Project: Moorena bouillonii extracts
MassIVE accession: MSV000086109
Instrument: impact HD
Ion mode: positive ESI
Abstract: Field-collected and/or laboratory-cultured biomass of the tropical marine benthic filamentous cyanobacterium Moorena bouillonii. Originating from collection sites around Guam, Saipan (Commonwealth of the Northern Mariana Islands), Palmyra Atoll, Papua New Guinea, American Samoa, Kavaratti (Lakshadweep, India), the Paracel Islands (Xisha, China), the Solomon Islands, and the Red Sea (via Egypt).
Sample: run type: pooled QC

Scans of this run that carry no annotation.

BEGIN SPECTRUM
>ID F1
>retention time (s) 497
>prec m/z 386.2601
#1 123.015:10
#2 195.080:4
#3 237.094:4
#4 255.104:6
#5 325.205:4
#6 383.197:4
#7 384.244:5
#8 386.259:100
END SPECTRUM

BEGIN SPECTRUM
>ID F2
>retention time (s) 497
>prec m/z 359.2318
#1 357.140:5
#2 359.232:100
END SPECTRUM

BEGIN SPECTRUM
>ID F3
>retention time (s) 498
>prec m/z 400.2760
#1 193.066:2
#2 197.062:5
#3 255.106:3
#4 400.275:100
END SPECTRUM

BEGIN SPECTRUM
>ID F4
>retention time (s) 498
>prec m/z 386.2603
#1 123.016:11
#2 179.048:7
#3 181.064:10
#4 183.042:6
#5 255.112:4
#6 325.201:10
#7 384.244:8
#8 386.260:100
END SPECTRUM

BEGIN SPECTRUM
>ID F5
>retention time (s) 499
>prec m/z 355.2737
#1 183.046:7
#2 193.065:6
#3 209.061:5
#4 223.083:5
#5 293.120:5
#6 335.167:5
#7 353.183:6
#8 355.274:100
END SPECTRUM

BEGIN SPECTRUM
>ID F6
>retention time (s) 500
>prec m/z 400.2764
#1 137.034:2
#2 193.068:2
#3 197.059:4
#4 206.096:3
#5 221.098:2
#6 253.132:2
#7 255.110:3
#8 335.145:2
#9 398.181:2
#10 398.268:3
#11 400.276:100
END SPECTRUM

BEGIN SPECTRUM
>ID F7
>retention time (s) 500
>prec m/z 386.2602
#1 123.014:9
#2 170.035:5
#3 225.059:5
#4 238.096:6
#5 255.107:9
#6 325.199:5
#7 386.260:100
END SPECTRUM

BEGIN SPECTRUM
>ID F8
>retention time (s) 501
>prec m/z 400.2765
#1 132.964:2
#2 137.032:2
#3 181.063:3
#4 197.104:2
#5 400.276:100
END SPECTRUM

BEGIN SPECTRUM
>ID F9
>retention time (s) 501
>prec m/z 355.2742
#1 123.016:5
#2 181.061:5
#3 223.077:10
#4 295.140:5
#5 353.151:5
#6 355.274:100
END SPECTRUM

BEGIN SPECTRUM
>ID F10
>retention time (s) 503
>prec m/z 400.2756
#1 137.034:2
#2 400.276:100
END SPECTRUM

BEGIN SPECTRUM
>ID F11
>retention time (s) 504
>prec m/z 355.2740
#1 139.051:6
#2 181.062:6
#3 237.092:6
#4 295.137:7
#5 353.180:5
#6 355.274:100
END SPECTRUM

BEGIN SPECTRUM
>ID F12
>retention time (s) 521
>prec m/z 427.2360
#1 123.014:10
#2 135.054:7
#3 135.090:5
#4 177.070:7
#5 179.047:6
#6 181.063:20
#7 183.047:9
#8 193.062:9
#9 197.064:5
#10 237.089:7
#11 255.107:8
#12 293.125:8
#13 295.142:11
#14 307.186:7
#15 359.239:5
#16 367.216:100
#17 368.217:13
#18 369.224:10
#19 425.217:15
#20 425.276:8
END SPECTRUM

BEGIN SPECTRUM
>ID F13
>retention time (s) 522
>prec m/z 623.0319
#1 289.934:6
#2 291.929:5
#3 311.937:4
#4 331.946:10
#5 351.952:7
#6 353.948:5
#7 393.966:18
#8 395.963:4
#9 413.969:12
#10 415.966:13
#11 455.984:15
#12 457.980:4
#13 475.992:20
#14 477.986:33
#15 540.004:79
#16 541.006:10
#17 558.017:25
#18 623.032:100
END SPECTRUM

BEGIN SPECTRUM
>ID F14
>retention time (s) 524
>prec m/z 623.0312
#1 274.919:4
#2 287.938:4
#3 289.931:8
#4 290.915:8
#5 291.928:6
#6 309.937:4
#7 331.945:7
#8 333.940:4
#9 351.953:8
#10 352.937:5
#11 353.944:4
#12 373.955:4
#13 393.964:22
#14 395.961:5
#15 413.971:15
#16 415.968:17
#17 416.961:4
#18 455.983:14
#19 457.980:8
#20 475.989:22
#21 477.986:37
#22 478.976:4
#23 540.003:95
#24 541.006:9
#25 558.012:25
#26 559.015:5
#27 619.599:5
#28 623.032:100
END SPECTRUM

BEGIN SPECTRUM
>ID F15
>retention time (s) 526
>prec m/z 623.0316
#1 289.931:5
#2 290.918:5
#3 331.945:13
#4 333.941:4
#5 351.954:10
#6 393.963:19
#7 413.973:16
#8 415.964:13
#9 416.946:4
#10 455.980:17
#11 457.982:7
#12 475.995:15
#13 477.985:37
#14 540.004:86
#15 541.007:9
#16 558.017:34
#17 559.016:6
#18 623.031:100
END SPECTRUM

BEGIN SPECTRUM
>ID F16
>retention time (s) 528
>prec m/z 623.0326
#1 247.916:5
#2 269.924:4
#3 289.930:6
#4 291.927:4
#5 331.943:11
#6 351.952:6
#7 353.947:4
#8 393.962:17
#9 395.958:4
#10 413.969:12
#11 415.970:9
#12 455.980:11
#13 475.990:16
#14 477.986:25
#15 478.985:4
#16 540.005:74
#17 541.009:7
#18 558.016:22
#19 623.030:100
END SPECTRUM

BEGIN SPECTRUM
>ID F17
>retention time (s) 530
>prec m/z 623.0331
#1 289.932:5
#2 291.926:4
#3 311.939:4
#4 331.947:10
#5 333.938:5
#6 351.950:7
#7 393.964:17
#8 413.974:10
#9 415.968:10
#10 455.982:13
#11 457.980:4
#12 475.989:15
#13 477.987:36
#14 540.003:82
#15 541.006:13
#16 558.016:30
#17 559.017:4
#18 623.031:100
END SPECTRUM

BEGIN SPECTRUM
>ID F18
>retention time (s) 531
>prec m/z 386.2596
#1 123.016:9
#2 137.032:5
#3 183.047:3
#4 193.061:3
#5 238.103:4
#6 255.108:6
#7 325.202:4
#8 384.245:5
#9 386.260:100
END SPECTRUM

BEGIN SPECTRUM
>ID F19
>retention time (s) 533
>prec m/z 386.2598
#1 101.048:4
#2 123.017:6
#3 183.045:7
#4 188.086:4
#5 197.061:4
#6 223.083:4
#7 237.098:4
#8 255.110:4
#9 384.246:6
#10 386.259:100
END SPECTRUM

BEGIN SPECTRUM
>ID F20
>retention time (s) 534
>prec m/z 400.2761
#1 123.014:3
#2 209.069:2
#3 255.110:3
#4 315.184:2
#5 400.277:100
END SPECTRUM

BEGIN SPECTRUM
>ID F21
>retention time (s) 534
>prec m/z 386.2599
#1 123.014:12
#2 227.057:4
#3 237.098:5
#4 255.103:6
#5 294.058:6
#6 325.208:4
#7 386.259:100
END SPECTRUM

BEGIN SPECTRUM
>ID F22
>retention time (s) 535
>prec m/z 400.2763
#1 104.964:2
#2 123.056:2
#3 197.061:4
#4 267.107:3
#5 364.318:2
#6 400.277:100
END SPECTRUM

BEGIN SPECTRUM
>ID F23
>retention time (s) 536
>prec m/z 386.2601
#1 123.016:5
#2 125.000:4
#3 197.060:11
#4 237.094:5
#5 255.106:7
#6 384.268:4
#7 386.260:100
END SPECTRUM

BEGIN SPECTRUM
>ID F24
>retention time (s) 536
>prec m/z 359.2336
#1 123.016:8
#2 132.964:5
#3 359.233:100
END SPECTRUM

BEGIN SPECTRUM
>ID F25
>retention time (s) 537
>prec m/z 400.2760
#1 123.017:3
#2 197.055:2
#3 209.059:4
#4 253.090:2
#5 311.285:2
#6 400.276:100
END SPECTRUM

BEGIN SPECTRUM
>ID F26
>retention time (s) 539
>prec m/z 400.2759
#1 93.040:2
#2 181.062:2
#3 183.045:3
#4 197.060:2
#5 206.096:2
#6 237.098:3
#7 267.108:2
#8 364.314:2
#9 400.275:100
END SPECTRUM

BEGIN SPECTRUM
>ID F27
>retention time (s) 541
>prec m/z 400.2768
#1 90.946:2
#2 123.056:2
#3 177.070:2
#4 197.059:2
#5 237.095:2
#6 398.240:2
#7 400.277:100
END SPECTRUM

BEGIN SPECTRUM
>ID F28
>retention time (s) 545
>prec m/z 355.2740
#1 97.073:4
#2 123.016:12
#3 179.051:5
#4 209.067:5
#5 217.062:5
#6 237.094:7
#7 353.146:5
#8 355.274:100
END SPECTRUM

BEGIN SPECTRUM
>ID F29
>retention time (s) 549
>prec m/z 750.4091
#1 197.062:3
#2 237.097:3
#3 693.344:3
#4 709.382:100
#5 710.387:53
#6 711.386:56
#7 712.389:15
#8 713.390:3
#9 748.668:3
END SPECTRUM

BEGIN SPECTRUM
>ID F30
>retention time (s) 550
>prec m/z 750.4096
#1 709.381:100
#2 710.385:41
#3 711.381:52
#4 712.386:15
#5 713.387:4
#6 747.688:4
END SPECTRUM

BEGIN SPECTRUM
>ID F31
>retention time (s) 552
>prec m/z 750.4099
#1 709.382:100
#2 710.384:48
#3 711.380:53
#4 712.385:19
#5 713.381:3
END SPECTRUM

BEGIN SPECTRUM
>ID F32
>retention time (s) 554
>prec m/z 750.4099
#1 709.383:100
#2 710.386:47
#3 711.382:50
#4 712.384:16
#5 713.388:5
END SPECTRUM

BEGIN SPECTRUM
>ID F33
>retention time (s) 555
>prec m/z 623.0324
#1 125.966:5
#2 269.924:6
#3 287.938:4
#4 289.930:6
#5 290.917:4
#6 329.947:4
#7 331.944:13
#8 333.942:4
#9 351.952:8
#10 353.947:4
#11 393.964:19
#12 413.971:13
#13 415.967:9
#14 455.985:17
#15 457.979:6
#16 475.990:22
#17 477.986:31
#18 478.984:5
#19 540.005:93
#20 541.008:11
#21 558.015:26
#22 623.032:100
END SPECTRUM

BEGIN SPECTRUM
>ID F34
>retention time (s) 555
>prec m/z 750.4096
#1 709.383:100
#2 710.387:48
#3 711.384:56
#4 712.385:17
END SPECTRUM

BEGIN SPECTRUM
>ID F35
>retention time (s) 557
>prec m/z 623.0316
#1 125.966:4
#2 269.924:5
#3 287.935:4
#4 289.933:6
#5 329.948:4
#6 331.945:11
#7 351.953:9
#8 353.948:5
#9 373.954:4
#10 393.963:21
#11 395.960:6
#12 413.970:13
#13 415.968:12
#14 455.983:16
#15 457.978:6
#16 475.991:21
#17 477.985:38
#18 478.984:5
#19 540.004:92
#20 541.008:9
#21 558.015:31
#22 623.032:100
END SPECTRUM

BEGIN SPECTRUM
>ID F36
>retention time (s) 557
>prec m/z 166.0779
#1 83.028:13
#2 106.038:7
#3 107.033:17
#4 109.047:6
#5 123.067:7
#6 124.061:100
#7 125.056:7
END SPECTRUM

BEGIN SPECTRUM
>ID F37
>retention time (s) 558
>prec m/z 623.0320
#1 125.966:4
#2 269.925:4
#3 289.932:6
#4 290.915:4
#5 291.929:5
#6 309.942:4
#7 329.948:4
#8 331.944:15
#9 351.952:10
#10 353.946:5
#11 393.963:23
#12 395.959:4
#13 413.971:13
#14 415.967:15
#15 455.983:20
#16 457.980:6
#17 475.991:22
#18 477.985:36
#19 478.985:4
#20 540.004:87
#21 541.008:10
#22 558.016:32
#23 559.020:4
#24 623.032:100
END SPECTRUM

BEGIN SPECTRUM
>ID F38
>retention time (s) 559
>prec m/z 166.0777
#1 83.029:15
#2 94.038:4
#3 107.033:15
#4 109.048:4
#5 122.056:9
#6 123.065:7
#7 124.061:100
#8 125.061:20
#9 138.072:4
END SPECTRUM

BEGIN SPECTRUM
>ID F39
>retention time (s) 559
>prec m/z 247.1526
#1 124.060:100
#2 136.037:9
#3 148.063:20
#4 149.066:4
#5 161.059:4
#6 163.075:4
#7 165.092:11
#8 189.100:5
END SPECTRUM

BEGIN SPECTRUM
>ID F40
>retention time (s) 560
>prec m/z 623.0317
#1 125.966:5
#2 269.925:4
#3 287.937:5
#4 289.932:6
#5 290.916:4
#6 331.945:13
#7 333.940:4
#8 351.952:8
#9 353.949:4
#10 373.958:4
#11 393.964:21
#12 395.961:4
#13 413.972:14
#14 415.966:13
#15 455.984:15
#16 457.979:6
#17 475.990:20
#18 477.986:34
#19 478.982:5
#20 540.005:92
#21 541.006:11
#22 558.015:31
#23 559.022:4
#24 623.032:100
END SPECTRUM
